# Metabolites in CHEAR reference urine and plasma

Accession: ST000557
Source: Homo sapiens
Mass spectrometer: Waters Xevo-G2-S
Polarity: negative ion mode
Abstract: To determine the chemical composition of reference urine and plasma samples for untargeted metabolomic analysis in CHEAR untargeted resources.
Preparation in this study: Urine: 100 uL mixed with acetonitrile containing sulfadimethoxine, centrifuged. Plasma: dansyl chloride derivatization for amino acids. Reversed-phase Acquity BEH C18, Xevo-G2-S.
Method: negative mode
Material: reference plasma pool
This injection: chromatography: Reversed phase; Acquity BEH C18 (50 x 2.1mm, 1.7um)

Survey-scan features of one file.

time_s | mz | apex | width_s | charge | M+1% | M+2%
403 | 218.986 | 2.7e3 | 19 | - | - | -
403 | 762.788 | 2.5e3 | 24 | - | - | -
403 | 182.898 | 2.5e3 | 7 | - | - | -
403 | 300.994 | 2.5e3 | 23 | - | - | -
403 | 502.866 | 2.3e3 | 6 | - | - | -
403 | 286.996 | 2.2e3 | 16 | - | - | -
403 | 448.797 | 1.9e3 | 10 | - | - | -
404 | 378.862 | 3.7e3 | 6 | - | - | -
404 | 326.842 | 3.6e3 | 6 | - | - | -
404 | 338.987 | 3.1e3 | 23 | - | - | -
404 | 430.796 | 2.7e3 | 26 | - | - | -
404 | 830.676 | 2.6e3 | 18 | - | - | -
404 | 282.868 | 2.0e3 | 12 | - | - | -
405 | 344.837 | 5.2e3 | 25 | - | - | -
405 | 174.919 | 2.7e3 | 28 | - | - | -
405 | 488.891 | 2.2e3 | 16 | - | - | -
405 | 580.744 | 2.1e3 | 24 | - | - | -
405 | 452.753 | 2.0e3 | 10 | - | - | -
406 | 462.771 | 4.4e3 | 5 | - | - | -
406 | 126.881 | 3.3e3 | 80 | - | - | -
406 | 235.926 | 2.8e3 | 16 | - | - | -
406 | 790.651 | 2.5e3 | 13 | - | - | -
406 | 514.794 | 2.5e3 | 18 | - | - | -
406 | 300.857 | 2.3e3 | 12 | - | - | -
406 | 502.844 | 2.2e3 | 7 | - | - | -
407 | 136.909 | 3.1e3 | 41 | - | - | -
407 | 285.989 | 2.5e3 | 19 | - | - | -
407 | 670.730 | 2.4e3 | 26 | - | - | -
407 | 577.874 | 2.3e3 | 9 | - | - | -
407 | 644.757 | 1.9e3 | 7 | - | - | -
408 | 609.883 | 8.5e3 | 12 | - | - | -
408 | 442.827 | 3.8e3 | 17 | - | - | -
408 | 784.684 | 2.9e3 | 21 | - | - | -
408 | 429.965 | 2.7e3 | 18 | - | - | -
408 | 706.703 | 2.6e3 | 13 | - | - | -
408 | 823.778 | 2.0e3 | 10 | - | - | -
409 | 146.935 | 3.6e3 | 9 | - | - | -
409 | 494.836 | 2.8e3 | 8 | - | - | -
409 | 441.834 | 2.6e3 | 8 | - | - | -
409 | 339.989 | 2.3e3 | 21 | - | - | -
409 | 378.853 | 1.9e3 | 12 | - | - | -
409 | 330.867 | 1.9e3 | 7 | - | - | -
410 | 316.829 | 7.0e3 | 21 | - | - | -
410 | 274.978 | 3.4e3 | 5 | - | - | -
410 | 248.906 | 3.3e3 | 28 | - | - | -
410 | 338.983 | 3.3e3 | 12 | - | - | -
410 | 311.875 | 3.2e3 | 6 | - | - | -
410 | 462.784 | 2.8e3 | 9 | - | - | -
410 | 160.842 | 2.7e3 | 56 | - | - | -
410 | 577.906 | 2.7e3 | 9 | - | - | -
410 | 604.907 | 2.6e3 | 9 | - | - | -
410 | 564.765 | 2.4e3 | 5 | - | - | -
410 | 435.002 | 1.9e3 | 8 | - | - | -
411 | 660.707 | 7.9e3 | 7 | - | - | -
411 | 190.929 | 5.9e3 | 47 | - | - | -
411 | 508.820 | 3.7e3 | 25 | - | - | -
411 | 341.003 | 2.9e3 | 14 | - | - | -
411 | 830.693 | 2.7e3 | 16 | - | - | -
411 | 343.899 | 2.6e3 | 10 | - | - | -
411 | 218.982 | 2.3e3 | 6 | - | - | -
411 | 960.666 | 2.3e3 | 8 | - | - | -
413 | 206.973 | 8.5e3 | 52 | - | - | -
413 | 694.774 | 8.5e3 | 6 | - | - | -
413 | 435.871 | 3.3e3 | 10 | - | - | -
413 | 410.892 | 2.9e3 | 17 | - | - | -
413 | 226.893 | 2.0e3 | 58 | - | - | -
413 | 762.768 | 1.9e3 | 10 | - | - | -
414 | 498.750 | 2.6e3 | 13 | - | - | -
414 | 450.832 | 2.5e3 | 23 | - | - | -
414 | 514.768 | 2.4e3 | 22 | - | - | -
414 | 112.985 | 2.2e3 | 20 | - | - | -
415 | 320.887 | 6.9e3 | 23 | - | - | -
415 | 450.844 | 5.7e3 | 15 | - | - | -
415 | 700.768 | 3.4e3 | 10 | - | - | -
415 | 661.831 | 2.3e3 | 9 | - | - | -
415 | 442.819 | 2.1e3 | 9 | - | - | -
415 | 182.901 | 2.1e3 | 8 | - | - | -
415 | 546.726 | 2.1e3 | 7 | - | - | -
415 | 568.834 | 1.9e3 | 7 | - | - | -
416 | 274.972 | 2.9e3 | 7 | - | - | -
416 | 276.896 | 2.4e3 | 20 | - | - | -
416 | 354.987 | 2.0e3 | 16 | - | - | -
417 | 660.718 | 5.7e3 | 9 | - | - | -
417 | 340.000 | 4.9e3 | 17 | - | - | -
417 | 414.821 | 3.2e3 | 13 | - | - | -
417 | 170.871 | 3.2e3 | 47 | - | - | -
417 | 384.826 | 2.4e3 | 20 | - | - | -
417 | 592.767 | 2.2e3 | 6 | - | - | -
417 | 784.735 | 2.1e3 | 9 | - | - | -
417 | 436.881 | 2.0e3 | 9 | - | - | -
417 | 452.746 | 2.0e3 | 14 | - | - | -
418 | 739.836 | 4.7e3 | 16 | - | - | -
418 | 424.846 | 2.9e3 | 13 | - | - | -
418 | 582.700 | 2.7e3 | 24 | - | - | -
418 | 462.793 | 2.6e3 | 11 | - | - | -
418 | 733.848 | 2.6e3 | 9 | - | - | -
418 | 351.001 | 2.1e3 | 11 | - | - | -
418 | 198.888 | 2.0e3 | 11 | - | - | -
418 | 644.744 | 1.9e3 | 17 | - | - | -
419 | 694.787 | 7.7e3 | 7 | - | - | -
419 | 146.939 | 6.4e3 | 86 | - | - | -
419 | 784.704 | 4.0e3 | 5 | - | - | -
419 | 176.955 | 2.8e3 | 10 | - | - | -
419 | 502.863 | 2.7e3 | 8 | - | - | -
419 | 332.809 | 2.4e3 | 5 | - | - | -
419 | 410.898 | 2.4e3 | 5 | - | - | -
419 | 282.869 | 2.3e3 | 30 | - | - | -
419 | 312.837 | 2.0e3 | 5 | - | - | -
419 | 586.768 | 2.0e3 | 24 | - | - | -
420 | 326.853 | 5.8e3 | 4 | - | - | -
420 | 456.806 | 4.3e3 | 6 | - | - | -
420 | 540.764 | 3.5e3 | 17 | - | - | -
420 | 441.838 | 2.3e3 | 7 | - | - | -
420 | 440.789 | 2.2e3 | 17 | - | - | -
421 | 576.765 | 7.3e3 | 13 | - | - | -
421 | 654.733 | 4.3e3 | 4 | - | - | -
421 | 182.918 | 3.6e3 | 12 | - | - | -
421 | 414.797 | 3.4e3 | 27 | - | - | -
421 | 396.957 | 2.2e3 | 12 | - | - | -
422 | 609.877 | 7.9e3 | 13 | - | - | -
422 | 580.802 | 4.4e3 | 8 | - | - | -
422 | 343.921 | 4.1e3 | 17 | - | - | -
422 | 582.715 | 4.0e3 | 10 | - | - | -
422 | 660.685 | 2.3e3 | 11 | - | - | -
422 | 438.866 | 2.1e3 | 10 | - | - | -
423 | 694.774 | 3.6e3 | 10 | - | - | -
423 | 326.836 | 3.2e3 | 5 | - | - | -
423 | 410.804 | 2.5e3 | 35 | - | - | -
423 | 694.815 | 2.4e3 | 9 | - | - | -
423 | 274.977 | 2.4e3 | 18 | - | - | -
423 | 632.816 | 2.0e3 | 17 | - | - | -
423 | 280.987 | 2.0e3 | 13 | - | - | -
423 | 344.939 | 2.0e3 | 8 | - | - | -
424 | 83.025 | 4.8e3 | 66 | - | - | -
424 | 582.733 | 2.9e3 | 9 | - | - | -
424 | 670.724 | 2.6e3 | 13 | - | - | -
424 | 390.844 | 2.5e3 | 10 | - | - | -
424 | 604.913 | 2.3e3 | 16 | - | - | -
424 | 462.754 | 2.2e3 | 5 | - | - | -
424 | 136.983 | 2.0e3 | 30 | - | - | -
425 | 570.780 | 1.0e4 | 5 | - | - | -
425 | 346.005 | 1.0e4 | 5 | - | - | -
425 | 330.866 | 4.2e3 | 4 | - | - | -
425 | 410.807 | 2.4e3 | 6 | - | - | -
425 | 502.858 | 2.2e3 | 10 | - | - | -
425 | 304.990 | 2.1e3 | 7 | - | - | -
425 | 285.992 | 2.1e3 | 18 | - | - | -
425 | 308.915 | 2.0e3 | 18 | - | - | -
426 | 278.887 | 1.5e4 | 43 | - | - | -
426 | 152.896 | 4.4e3 | 8 | - | - | -
426 | 603.892 | 3.9e3 | 7 | - | - | -
426 | 474.961 | 3.7e3 | 23 | - | - | -
426 | 232.879 | 3.3e3 | 27 | - | - | -
426 | 344.828 | 3.1e3 | 7 | - | - | -
426 | 112.986 | 2.6e3 | 36 | - | - | -
426 | 526.931 | 2.3e3 | 23 | - | - | -
426 | 544.773 | 2.1e3 | 11 | - | - | -
427 | 312.857 | 4.8e3 | 5 | - | - | -
427 | 547.948 | 3.7e3 | 7 | - | - | -
428 | 326.848 | 8.0e3 | 24 | - | - | -
428 | 414.826 | 3.4e3 | 7 | - | - | -
428 | 456.795 | 3.4e3 | 17 | - | - | -
428 | 358.928 | 2.9e3 | 7 | - | - | -
428 | 456.819 | 2.5e3 | 21 | - | - | -
428 | 351.005 | 2.4e3 | 5 | - | - | -
428 | 326.930 | 2.4e3 | 14 | - | - | -
428 | 450.797 | 2.1e3 | 8 | - | - | -
428 | 309.002 | 2.0e3 | 24 | - | - | -
428 | 306.996 | 1.9e3 | 6 | - | - | -
429 | 343.008 | 4.3e3 | 13 | - | - | -
429 | 450.853 | 3.8e3 | 32 | - | - | -
429 | 445.007 | 2.6e3 | 18 | - | - | -
429 | 423.005 | 2.1e3 | 16 | - | - | -
430 | 446.792 | 1.2e4 | 11 | - | - | -
430 | 462.774 | 4.1e3 | 17 | - | - | -
430 | 332.800 | 3.3e3 | 13 | - | - | -
430 | 282.852 | 2.3e3 | 40 | - | - | -
430 | 661.845 | 2.2e3 | 11 | - | - | -
430 | 256.020 | 2.1e3 | 9 | - | - | -
430 | 410.812 | 2.0e3 | 9 | - | - | -
430 | 452.741 | 1.9e3 | 7 | - | - | -
431 | 206.973 | 6.7e3 | 21 | - | - | -
431 | 498.768 | 2.9e3 | 13 | - | - | -
431 | 577.870 | 2.7e3 | 18 | - | - | -
431 | 301.012 | 2.5e3 | 6 | - | - | -
431 | 384.819 | 2.2e3 | 6 | - | - | -
432 | 102.949 | 2.1e3 | 33 | - | - | -
432 | 230.984 | 2.1e3 | 12 | - | - | -
433 | 174.936 | 4.7e3 | 11 | - | - | -
433 | 232.988 | 3.0e3 | 14 | - | - | -
433 | 603.896 | 2.8e3 | 5 | - | - | -
433 | 248.910 | 2.8e3 | 16 | - | - | -
433 | 160.843 | 2.5e3 | 19 | - | - | -
433 | 310.832 | 2.1e3 | 20 | - | - | -
433 | 336.990 | 2.0e3 | 8 | - | - | -
433 | 358.997 | 2.0e3 | 10 | - | - | -
434 | 348.999 | 6.2e3 | 28 | - | - | -
434 | 180.891 | 3.4e3 | 18 | - | - | -
434 | 340.991 | 3.2e3 | 9 | - | - | -
434 | 316.046 | 3.0e3 | 7 | - | - | -
